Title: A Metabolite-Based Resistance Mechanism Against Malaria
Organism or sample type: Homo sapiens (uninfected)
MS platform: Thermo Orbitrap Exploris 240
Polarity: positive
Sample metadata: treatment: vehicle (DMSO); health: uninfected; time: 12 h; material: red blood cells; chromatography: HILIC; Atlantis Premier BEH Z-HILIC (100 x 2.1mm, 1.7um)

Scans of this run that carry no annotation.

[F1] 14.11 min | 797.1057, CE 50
strong (>30%): 467.188 504.394 524.243 654.361 655.367 767.439

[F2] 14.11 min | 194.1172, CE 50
strong (>30%): 58.065 135.044 194.118
medium (5-30%): 107.049 168.986

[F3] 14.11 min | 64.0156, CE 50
strong (>30%): 43.232 58.957

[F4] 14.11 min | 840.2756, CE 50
strong (>30%): 110.071 129.102
medium (5-30%): 120.081 674.002

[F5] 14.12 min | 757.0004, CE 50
strong (>30%): 549.626 563.582

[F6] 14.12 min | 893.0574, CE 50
strong (>30%): 604.309 686.369

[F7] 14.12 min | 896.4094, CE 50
strong (>30%): 770.925

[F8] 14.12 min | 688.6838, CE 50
strong (>30%): 84.081 86.096 94.962 110.072 279.153 323.318 438.784 553.369 602.941 667.284

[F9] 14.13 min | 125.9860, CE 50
strong (>30%): 84.045 84.960 108.045
medium (5-30%): 40.982 73.066 80.050 111.868

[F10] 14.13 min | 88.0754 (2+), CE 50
strong (>30%): 70.065 88.076
medium (5-30%): 43.018 56.035 58.123 71.049 84.252 86.489 94.956 104.222 118.137 130.790

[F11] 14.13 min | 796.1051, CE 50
strong (>30%): 84.081 110.072 120.080 543.289

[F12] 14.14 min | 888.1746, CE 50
strong (>30%): 427.042 428.508 432.432 499.632 504.885 515.105 522.102 522.723 528.128 553.560 600.377 616.991 635.027 670.875 688.906 728.290 746.017 763.444 779.717 799.141 851.743 884.181

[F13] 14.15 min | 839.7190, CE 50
strong (>30%): 110.071 119.845 120.082 129.101 160.925 603.598 614.905

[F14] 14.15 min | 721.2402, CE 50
strong (>30%): 1619.908 3953.174

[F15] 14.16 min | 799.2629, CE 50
strong (>30%): 798.416 832.119 4600.620

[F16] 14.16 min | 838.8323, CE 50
strong (>30%): 110.071 120.081 124.753 142.432 191.518 228.435

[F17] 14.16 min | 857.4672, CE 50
strong (>30%): 110.071 129.102
medium (5-30%): 120.082 399.817

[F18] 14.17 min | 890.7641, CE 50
strong (>30%): 467.192 553.307 637.332 654.354 767.448
medium (5-30%): 405.225 428.249 441.190 445.212 464.223 479.268 524.239 530.279 538.226 546.266 554.290 636.846 656.365 693.379 750.428 757.415 768.442 772.431 772.925 795.422 840.434 866.506 867.511 878.469

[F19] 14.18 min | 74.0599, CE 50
strong (>30%): 46.065
medium (5-30%): 74.060

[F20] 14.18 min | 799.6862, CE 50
strong (>30%): 660.125

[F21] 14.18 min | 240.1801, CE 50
strong (>30%): 50.530 52.427 72.526 92.688 121.807 141.689 172.314

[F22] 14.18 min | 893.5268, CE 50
strong (>30%): 654.359

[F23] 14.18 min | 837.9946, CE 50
strong (>30%): 165.932 553.028 557.547 748.161 786.104 805.466

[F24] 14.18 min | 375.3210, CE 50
strong (>30%): 61.555 75.106 124.762 277.623

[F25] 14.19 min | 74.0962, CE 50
strong (>30%): 74.096
medium (5-30%): 46.065

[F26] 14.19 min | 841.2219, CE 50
strong (>30%): 553.304 637.316 654.360 655.353 659.351 749.450 767.449 820.489
medium (5-30%): 836.003

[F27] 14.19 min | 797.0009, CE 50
strong (>30%): 405.225 448.805 553.309 654.353 700.393 749.438 767.450

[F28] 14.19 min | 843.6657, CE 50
strong (>30%): 837.656

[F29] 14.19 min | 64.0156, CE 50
strong (>30%): 44.230 45.760 56.851 62.339

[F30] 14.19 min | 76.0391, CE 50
strong (>30%): 56.908 76.039
